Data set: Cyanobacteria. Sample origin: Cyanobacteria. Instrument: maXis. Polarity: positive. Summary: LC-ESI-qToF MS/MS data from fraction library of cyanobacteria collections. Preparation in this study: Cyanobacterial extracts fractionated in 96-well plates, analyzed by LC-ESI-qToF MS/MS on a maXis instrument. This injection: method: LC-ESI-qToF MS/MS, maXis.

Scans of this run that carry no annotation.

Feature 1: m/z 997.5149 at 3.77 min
m/z (Th) = 243.933,255.174,281.176,344.203,365.286,408.306,450.290,469.308,474.715,515.134,564.905,582.229,609.354,652.520,654.420,683.415,716.990,826.916,903.776,910.872,911.562,923.543,937.602,939.539,952.541,993.562,994.562,995.565
Abundance = 416,341,333,483,383,366,649,341,358,391,341,333,366,341,508,383,433,350,383,341,391,483,383,358,375,599,674,999

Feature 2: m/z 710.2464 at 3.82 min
m/z (Th) = 166.094,173.042,185.130,207.087,209.085,224.094,345.163,382.197,392.219,411.174,412.179,413.155,437.193,438.202,457.184,470.313,510.193,551.205,554.229,555.218,598.254,612.024,613.242,654.406,666.270,668.270,692.285,707.408
Abundance = 232,237,261,241,232,294,237,227,237,222,251,222,999,425,372,227,265,237,454,251,323,227,299,241,241,246,270,536

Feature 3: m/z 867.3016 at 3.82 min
m/z (Th) = 158.020,202.110,238.007,278.215,281.193,390.258,391.250,437.191,438.194,443.478,448.288,450.282,451.286,452.287,453.167,454.172,455.165,475.344,547.596,626.759,676.242,680.367,728.088,740.401,759.919,778.875,822.444,845.095
Abundance = 40,57,46,40,41,88,41,99,39,37,46,999,295,70,592,267,50,43,45,46,44,37,50,38,42,50,39,37

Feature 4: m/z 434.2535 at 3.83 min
m/z (Th) = 109.100,119.092,135.077,165.060,193.160,199.135,213.937,234.993,239.162,258.034,275.213,281.136,285.093,293.113,309.079,318.197,338.901,339.139,344.137,355.242,367.167,373.357,374.275,400.445,411.162,415.209,419.123,432.233
Abundance = 546,639,569,500,616,523,534,511,500,476,488,999,546,523,616,511,558,488,500,511,639,465,813,488,627,639,488,500

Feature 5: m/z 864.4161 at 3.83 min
m/z (Th) = 138.052,144.101,158.962,202.988,216.049,226.951,294.942,356.187,390.256,434.238,438.180,438.906,448.313,449.261,449.312,450.033,450.284,450.359,451.288,452.283,453.166,454.170,478.277,572.844,607.656,638.378,785.117,831.483
Abundance = 47,50,41,40,36,36,38,41,68,39,38,44,47,43,41,44,999,37,432,73,400,113,40,52,46,43,40,39

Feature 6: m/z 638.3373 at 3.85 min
m/z (Th) = 101.098,142.928,154.052,158.968,231.148,249.150,256.148,272.921,303.126,324.241,379.209,392.845,409.268,412.159,423.226,438.207,458.312,460.342,461.341,469.381,486.355,494.081,515.374,559.805,575.404,593.399,594.388,636.324
Abundance = 220,269,236,317,338,204,247,231,209,311,263,263,220,209,204,279,258,805,999,215,225,236,225,295,220,381,225,236

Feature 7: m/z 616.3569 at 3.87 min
m/z (Th) = 97.103,109.102,139.115,142.084,144.101,145.105,149.136,151.144,165.161,166.084,173.134,179.179,183.176,211.095,247.232,249.219,275.236,287.325,293.250,294.247,418.323,420.289,432.527,436.340,437.345,438.349,450.278,543.688
Abundance = 48,71,43,66,119,94,45,47,59,46,46,46,92,45,66,61,121,44,122,69,45,49,44,999,389,120,55,45

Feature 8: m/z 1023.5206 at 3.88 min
m/z (Th) = 134.994,222.109,283.131,288.929,420.236,460.160,491.260,538.209,556.276,625.231,652.978,669.363,674.340,695.379,704.004,719.743,735.407,750.243,761.220,768.459,952.505,967.588,968.596,977.206,982.547,984.594,1003.867,1021.599
Abundance = 396,378,432,351,513,360,450,405,468,360,396,432,378,360,414,396,405,414,387,720,441,540,639,432,486,684,369,999

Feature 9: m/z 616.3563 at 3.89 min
m/z (Th) = 107.088,109.103,131.087,144.101,149.138,165.163,183.174,247.241,248.245,275.237,293.247,391.030,436.342,437.344,438.352,488.834
Abundance = 50,53,34,91,32,67,58,37,41,40,89,30,999,229,132,31

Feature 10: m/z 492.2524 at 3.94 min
m/z (Th) = 114.091,150.095,151.103,164.111,197.116,282.165,293.117,294.126,300.145,308.140,316.181,323.190,325.116,325.223,334.223,349.676,360.246,370.219,378.158,378.263,392.169,398.191,406.258,408.769,413.260,422.767,470.257,473.314
Abundance = 474,542,440,440,406,406,423,406,516,720,593,398,381,440,821,432,390,381,999,440,931,559,381,432,753,770,415,398

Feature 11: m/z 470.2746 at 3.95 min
m/z (Th) = 135.004,141.053,152.078,154.088,167.146,177.165,224.142,228.124,236.977,238.095,264.193,286.162,291.695,300.142,303.220,321.215,327.682,328.175,334.731,338.230,344.831,405.265,428.671,434.292,452.300,453.302,454.302,455.410
Abundance = 78,83,87,89,73,75,75,220,80,75,101,73,75,72,75,75,75,83,94,80,72,83,73,170,999,217,128,78

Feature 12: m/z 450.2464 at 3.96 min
m/z (Th) = 94.017,134.095,144.113,165.131,177.170,180.180,208.099,208.185,229.096,230.148,245.926,255.184,292.204,327.683,339.150,372.120,372.235,374.222,376.107,376.265,389.324,390.259,390.306,392.266,416.488,430.844,448.279,448.317
Abundance = 413,383,421,473,323,338,353,421,315,503,443,398,346,375,375,428,713,331,361,383,368,999,323,331,338,338,548,331

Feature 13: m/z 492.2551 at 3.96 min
m/z (Th) = 135.006,141.997,144.998,176.067,182.057,194.074,207.113,207.140,209.128,220.937,229.114,250.113,263.168,278.098,320.675,325.162,326.113,334.877,344.332,362.205,378.222,392.167,393.196,411.307,422.756,441.765,461.005,489.167
Abundance = 360,292,285,292,434,540,366,329,285,323,292,515,310,701,317,366,285,317,372,348,999,372,317,292,329,348,285,304

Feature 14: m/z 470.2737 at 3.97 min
m/z (Th) = 107.090,114.057,117.070,149.133,160.040,163.143,185.136,205.154,229.125,230.136,238.102,264.196,270.982,292.220,297.277,312.144,327.679,344.225,352.177,370.178,378.267,432.336,434.287,435.301,439.181,452.300,453.303,454.304
Abundance = 71,117,62,70,65,66,63,95,65,187,62,62,67,78,76,63,71,67,117,73,71,63,258,113,63,999,297,91

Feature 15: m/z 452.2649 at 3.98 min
m/z (Th) = 116.072,144.108,208.091,230.136,230.163,313.216,321.199,323.131,324.854,326.157,327.689,359.265,362.319,368.270,384.235,390.257,391.097,391.223,391.265,392.168,406.171,413.272,424.222,434.293,436.270,438.279,438.311,450.281
Abundance = 81,91,74,100,88,86,94,85,74,74,152,89,99,80,83,194,75,80,125,86,78,89,72,108,99,174,78,999

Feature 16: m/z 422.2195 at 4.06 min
m/z (Th) = 139.077,144.098,149.021,166.082,193.075,220.092,221.101,221.152,222.110,230.948,276.116,277.137,288.918,294.124,306.132,307.133,309.233,354.121,356.206,356.243,358.199,364.237,384.276,397.207,403.716,404.242,407.242,420.233
Abundance = 43,44,58,145,57,44,86,45,164,54,83,45,73,43,999,160,53,49,45,47,43,44,46,50,47,148,43,121

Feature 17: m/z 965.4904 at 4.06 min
m/z (Th) = 154.086,164.113,181.073,222.133,282.188,319.170,328.182,378.247,392.175,427.880,492.305,494.302,495.307,500.149,562.364,566.320,592.359,595.379,627.217,635.420,647.078,693.192,819.023,830.496,923.561,924.550,953.542,963.547
Abundance = 228,260,228,202,219,193,197,242,210,202,331,475,255,215,215,210,228,206,251,206,206,197,269,206,228,417,260,999

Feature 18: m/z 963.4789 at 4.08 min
m/z (Th) = 281.106,322.130,328.197,329.239,454.247,458.322,464.206,470.278,485.167,492.293,508.267,545.312,569.368,570.784,585.816,613.181,753.532,794.381,855.898,858.006,873.978,883.555,893.447,916.573,923.548,944.643,959.998,960.602
Abundance = 627,446,446,436,436,425,659,468,425,999,595,521,478,531,553,489,489,425,478,436,457,489,446,510,638,446,436,627

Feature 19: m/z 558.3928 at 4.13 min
m/z (Th) = 95.090,123.120,144.102,191.136,233.233,256.128,270.981,288.284,306.206,355.192,414.832,417.190,420.284,484.106,493.266,498.144,504.400,505.413,522.293,522.416,523.298,523.421,524.428,540.425,540.539,541.429,542.443,553.351
Abundance = 234,213,738,213,343,465,208,213,208,326,226,208,217,208,291,248,217,352,321,999,313,412,243,790,208,465,334,208

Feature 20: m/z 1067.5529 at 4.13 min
m/z (Th) = 136.016,158.962,268.961,288.228,405.236,459.873,492.243,536.059,542.294,547.260,561.321,580.137,581.428,588.216,656.082,682.271,686.638,737.474,775.058,824.480,877.279,916.073,998.049,1009.502,1010.621,1011.608,1021.866,1065.602
Abundance = 796,577,562,640,546,609,577,843,780,577,702,593,999,546,577,921,687,546,546,577,764,718,562,562,609,858,656,671

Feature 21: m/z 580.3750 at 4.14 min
m/z (Th) = 160.032,165.070,166.090,209.197,210.026,221.102,222.111,223.108,292.173,295.160,301.137,311.219,325.140,374.692,376.072,381.291,409.420,440.298,441.230,450.265,468.196,514.272,517.290,517.349,526.279,545.307,548.261,578.131
Abundance = 328,328,376,424,416,320,400,504,336,488,368,320,440,480,360,999,344,336,384,328,376,368,456,344,368,328,336,368

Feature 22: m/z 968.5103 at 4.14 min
m/z (Th) = 164.107,169.101,192.094,222.106,236.147,281.179,284.199,291.076,333.175,342.208,355.196,363.201,374.210,412.275,450.292,497.345,550.168,570.180,595.418,602.380,618.379,738.230,795.440,963.567,964.554,965.556,966.264,966.550
Abundance = 210,138,110,113,213,110,130,115,135,128,113,125,110,155,140,110,123,120,110,110,110,128,130,188,969,999,123,498

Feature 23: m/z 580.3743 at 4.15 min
m/z (Th) = 141.069,154.120,160.032,166.084,176.070,184.962,216.034,216.057,222.112,229.122,268.078,271.086,310.195,328.182,339.131,381.299,390.156,440.298,465.106,481.178,483.253,493.254,510.233,512.955,529.584,530.037,545.823,577.906
Abundance = 205,184,205,761,188,201,230,238,452,180,184,171,213,180,167,999,192,213,167,213,188,188,184,171,176,205,184,238

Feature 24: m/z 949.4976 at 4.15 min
m/z (Th) = 134.999,156.101,182.116,281.179,304.176,341.223,379.161,400.225,409.215,468.161,482.121,490.972,492.280,493.301,498.100,519.038,536.325,552.340,553.355,581.034,586.356,680.417,716.439,865.475,882.289,906.313,928.575,945.534
Abundance = 566,999,650,506,578,626,518,674,626,506,530,686,482,566,470,482,482,506,482,494,470,758,602,494,518,566,650,494

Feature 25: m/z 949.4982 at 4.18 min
m/z (Th) = 107.962,262.104,328.188,391.217,400.253,441.296,469.328,487.262,493.262,526.338,539.352,545.334,558.782,573.314,580.412,593.337,609.331,622.903,679.411,697.434,702.448,705.248,715.455,730.342,779.694,812.021,822.469,946.565
Abundance = 370,237,231,300,277,260,329,271,237,225,266,243,231,277,393,999,248,225,346,254,266,237,237,318,254,318,277,225

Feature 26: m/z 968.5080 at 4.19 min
m/z (Th) = 129.103,185.124,281.184,281.219,298.220,316.123,331.227,382.281,384.291,404.249,426.251,469.294,483.287,510.798,516.317,575.340,580.412,581.422,596.135,675.386,701.723,735.496,821.443,897.136,963.539,964.557,965.552,966.551
Abundance = 100,115,138,85,96,85,94,90,87,87,85,87,87,85,92,94,115,89,89,104,87,89,92,100,336,999,809,411

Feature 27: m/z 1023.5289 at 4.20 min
m/z (Th) = 156.097,237.108,268.181,281.198,282.153,328.182,338.201,345.188,374.818,501.141,530.275,535.285,567.374,580.189,580.415,590.262,596.400,599.155,934.042,949.538,965.433,980.533,981.561,998.871,1008.603,1019.575,1021.591,1021.840
Abundance = 57,64,59,59,71,59,70,60,70,68,64,64,138,60,137,81,66,70,93,67,60,62,66,77,64,68,999,63

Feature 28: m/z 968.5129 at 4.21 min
m/z (Th) = 132.104,156.105,174.095,184.094,196.044,213.128,229.122,253.169,281.195,342.197,417.083,448.867,470.298,512.269,554.363,642.267,649.361,655.352,721.454,865.456,879.837,953.558,962.746,963.544,964.555,964.818,965.554,966.564
Abundance = 51,51,66,60,48,52,60,54,59,58,49,58,56,68,50,51,49,50,58,70,56,115,52,193,999,55,519,256

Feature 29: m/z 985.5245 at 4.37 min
m/z (Th) = 141.144,164.108,227.140,235.147,256.167,263.138,264.139,267.172,268.173,281.183,298.212,310.208,333.182,340.186,356.220,362.207,370.228,418.236,430.229,469.302,483.308,554.361,667.428,967.587,968.587,981.540,981.597,982.591
Abundance = 184,793,246,354,235,362,249,999,286,637,331,209,241,187,176,241,340,198,181,229,266,181,215,292,195,261,221,187

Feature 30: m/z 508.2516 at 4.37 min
m/z (Th) = 142.089,154.083,176.075,209.071,227.135,230.144,232.067,243.966,252.119,263.142,278.099,279.103,307.159,329.158,332.199,343.222,363.193,376.200,388.240,392.167,393.170,420.009,490.272,504.540,505.279,505.782,506.267,506.294
Abundance = 75,110,84,98,113,71,69,69,76,98,625,136,97,82,69,77,72,73,71,999,166,73,118,77,130,125,97,97

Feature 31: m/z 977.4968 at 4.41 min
m/z (Th) = 186.116,338.211,339.207,362.226,452.267,490.147,492.246,492.297,493.323,508.291,508.365,509.337,512.269,519.281,565.363,566.366,567.367,567.473,641.334,736.459,737.474,775.156,785.325,901.281,919.119,927.559,928.492,973.606
Abundance = 313,340,320,333,320,380,340,326,400,999,386,486,340,386,646,400,413,333,353,473,340,360,313,373,353,466,340,546

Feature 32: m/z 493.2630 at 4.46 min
m/z (Th) = 134.099,143.120,164.106,165.109,171.113,214.132,227.138,275.160,298.205,327.215,327.714,334.220,348.192,360.212,361.218,379.224,397.755,398.272,421.177,422.762,423.263,429.772,430.266,430.774,474.782,475.277,490.770,491.753
Abundance = 336,270,926,363,300,254,784,254,267,630,317,284,241,590,244,442,409,293,247,999,514,415,317,323,317,254,323,254

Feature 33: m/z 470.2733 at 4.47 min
m/z (Th) = 111.081,114.059,121.102,143.118,160.083,168.159,170.055,171.041,178.084,228.123,230.140,231.141,237.013,292.224,295.068,320.227,321.220,327.181,421.263,434.285,435.301,438.243,440.229,452.300,453.302,454.292,454.320,468.097
Abundance = 74,92,76,79,96,76,84,85,152,168,265,164,84,82,78,166,73,74,82,105,84,105,90,999,380,88,88,73

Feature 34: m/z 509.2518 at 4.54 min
m/z (Th) = 101.118,121.066,142.085,164.107,193.101,207.119,258.107,259.148,265.109,274.140,278.103,279.108,299.204,304.166,305.131,326.221,351.206,356.175,359.143,361.202,362.667,363.664,391.690,392.167,393.177,470.761,505.786,506.287
Abundance = 268,236,236,212,228,220,204,212,232,288,296,236,268,248,236,240,216,204,216,304,208,228,424,999,428,244,376,524

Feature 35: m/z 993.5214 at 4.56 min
m/z (Th) = 98.063,226.957,267.177,275.164,308.212,341.091,505.092,512.777,520.786,617.386,623.346,624.361,639.355,652.307,681.440,682.423,682.467,687.931,693.842,709.409,737.477,849.427,878.065,904.830,928.139,941.540,988.621,991.574
Abundance = 380,349,452,428,396,444,483,460,523,420,476,999,626,500,444,412,468,412,388,547,357,396,388,388,365,428,428,436

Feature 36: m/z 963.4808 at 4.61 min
m/z (Th) = 120.982,156.114,190.082,265.145,276.139,291.118,369.225,484.042,530.232,553.368,565.320,567.373,568.416,609.351,617.362,627.842,679.429,688.023,689.015,788.478,845.490,889.974,921.696,923.552,944.607,945.550,959.606,961.517
Abundance = 581,608,621,513,648,635,581,823,526,877,581,553,594,716,540,756,999,526,648,540,526,675,635,581,648,526,931,675

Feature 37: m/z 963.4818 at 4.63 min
m/z (Th) = 243.940,294.939,362.206,404.238,412.293,420.220,422.847,474.942,497.250,546.239,554.364,564.311,581.375,609.361,616.360,735.441,869.064,874.086,877.470,880.332,902.482,918.065,919.041,919.210,959.590,959.972,960.642,961.573
Abundance = 621,662,784,540,648,554,621,554,554,689,540,999,567,594,567,554,581,567,662,702,567,567,567,567,729,689,581,554

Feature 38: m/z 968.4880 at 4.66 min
m/z (Th) = 154.087,155.095,169.103,281.184,282.182,360.202,442.081,489.323,578.400,578.455,614.776,638.179,653.427,680.405,709.979,751.243,759.441,766.771,908.320,932.493,941.506,953.578,953.638,956.583,963.554,964.564,965.557,966.567
Abundance = 77,111,82,85,80,71,99,82,80,75,82,95,82,92,75,78,77,106,71,87,75,85,78,95,221,999,512,276

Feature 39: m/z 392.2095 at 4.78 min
m/z (Th) = 124.125,144.089,149.025,150.026,153.068,159.078,193.906,199.096,217.109,224.107,230.136,239.092,256.044,278.173,281.687,292.190,293.194,295.137,311.259,326.204,348.666,351.939,354.227,390.217,390.256
Abundance = 422,414,487,357,357,414,430,349,374,374,317,365,398,447,341,999,284,349,365,284,284,284,309,309,487

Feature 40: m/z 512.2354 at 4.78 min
m/z (Th) = 210.079,239.114,294.164,310.669,320.682,336.140,337.143,341.187,347.671,355.199,359.734,370.695,371.151,379.188,380.197,381.261,384.184,393.168,411.683,437.204,442.741,447.270,483.277,503.757,508.298,509.287,509.754,510.281
Abundance = 461,461,327,346,423,999,474,448,371,339,397,384,346,339,506,346,384,545,352,339,391,359,378,346,500,442,365,839

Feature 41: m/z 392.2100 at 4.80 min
m/z (Th) = 133.104,148.081,149.025,208.140,222.113,260.158,274.175,275.198,277.874,278.168,282.179,292.191,293.193,294.195,316.688,317.896,353.075,357.658,372.828,390.186,390.267
Abundance = 315,270,669,263,270,391,713,383,331,713,331,999,270,286,346,383,300,315,300,353,263

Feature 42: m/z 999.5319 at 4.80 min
m/z (Th) = 161.072,164.107,171.108,185.130,227.138,235.146,263.140,264.145,267.170,268.174,281.187,282.180,298.211,333.189,401.284,418.232,419.240,453.345,497.348,498.328,512.268,555.356,592.365,638.883,660.418,981.592,985.617,994.565
Abundance = 175,390,381,192,384,233,783,189,711,239,999,175,632,207,192,399,312,180,215,268,285,250,195,186,221,285,303,253

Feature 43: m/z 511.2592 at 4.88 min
m/z (Th) = 142.089,151.838,164.103,209.100,235.177,256.168,294.205,308.153,340.692,388.188,391.708,392.173,415.750,416.264,430.264,434.268,436.215,440.239,445.240,447.174,455.262,472.223,489.301,490.777,504.779,508.288,509.242,509.286
Abundance = 422,380,612,373,366,352,373,408,352,387,387,767,999,675,352,373,415,359,394,359,359,380,394,359,521,612,415,436

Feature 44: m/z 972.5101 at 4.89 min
m/z (Th) = 90.053,172.109,192.109,227.170,232.172,267.167,281.184,285.185,319.160,354.190,358.245,388.278,398.280,430.181,435.164,440.296,483.285,518.936,553.352,567.376,658.288,672.179,804.814,874.975,955.580,956.580,969.567,970.642
Abundance = 511,611,588,555,444,455,999,488,588,444,444,444,444,444,633,644,699,511,755,488,511,577,511,488,622,466,555,788

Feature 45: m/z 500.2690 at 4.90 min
m/z (Th) = 164.107,165.110,171.115,227.140,228.141,235.140,285.182,319.157,334.222,334.727,346.246,374.233,395.756,396.262,396.752,404.759,405.263,415.752,418.237,429.771,430.271,430.774,491.786,492.294,497.262,497.772,498.277,498.749
Abundance = 969,136,215,279,146,155,148,129,891,210,139,249,136,148,194,282,152,159,131,999,598,362,275,171,162,369,254,166

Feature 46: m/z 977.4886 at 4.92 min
m/z (Th) = 158.962,284.087,286.176,377.262,378.241,411.986,414.716,482.223,482.914,489.160,507.183,527.336,583.355,607.766,664.396,723.063,741.372,851.470,871.834,890.407,891.499,906.533,908.480,909.842,924.598,936.603,954.575,961.826
Abundance = 622,672,672,999,672,573,622,606,704,688,573,573,688,786,688,606,803,639,590,590,836,622,655,688,852,606,754,590

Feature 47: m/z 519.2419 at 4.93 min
m/z (Th) = 166.119,263.176,274.145,281.188,298.215,349.168,355.186,361.680,363.699,381.156,385.195,396.700,397.214,398.736,399.229,401.179,403.170,405.714,413.223,417.200,418.694,419.191,431.742,453.738,509.691,511.179,511.290,512.288
Abundance = 771,500,815,657,447,596,517,464,491,517,482,535,806,500,491,666,482,508,526,552,771,517,491,517,552,456,999,762

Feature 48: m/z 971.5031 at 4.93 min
m/z (Th) = 100.118,142.088,190.088,231.170,233.131,274.138,281.185,285.178,311.230,314.203,315.172,339.220,362.198,372.190,406.276,451.303,465.284,517.301,540.326,553.356,615.298,636.350,675.388,725.724,843.484,953.564,966.589,969.595
Abundance = 517,597,494,574,505,608,551,712,608,494,827,539,482,494,517,471,528,597,505,597,585,471,539,482,517,505,608,999

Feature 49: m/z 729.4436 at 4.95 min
m/z (Th) = 158.963,166.085,167.096,222.106,222.146,315.227,376.248,377.247,378.252,380.236,453.735,457.928,497.268,519.782,520.283,523.101,549.317,561.178,686.371,729.438
Abundance = 38,97,31,117,39,31,999,281,73,33,31,33,35,31,38,32,35,39,42,31

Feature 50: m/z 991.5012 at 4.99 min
m/z (Th) = 107.967,154.097,164.107,210.155,211.148,267.171,277.149,281.189,320.164,337.264,454.287,490.253,491.262,492.246,497.278,498.303,498.912,512.274,519.283,519.783,735.427,751.471,795.530,890.719,951.578,956.400,970.238,987.607
Abundance = 511,467,532,445,445,521,500,521,511,543,532,543,771,554,532,489,478,565,999,749,521,511,478,532,456,489,478,532

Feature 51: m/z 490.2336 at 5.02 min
m/z (Th) = 97.069,154.087,164.108,194.079,208.080,213.118,237.094,237.157,267.167,277.218,279.157,281.184,284.684,286.113,319.136,327.215,340.152,341.659,376.208,377.216,405.695,408.745,409.252,422.754,423.756,432.734,432.802,486.792
Abundance = 331,789,789,500,331,415,331,830,397,343,626,523,367,337,307,373,349,343,999,488,391,536,469,716,331,307,373,325
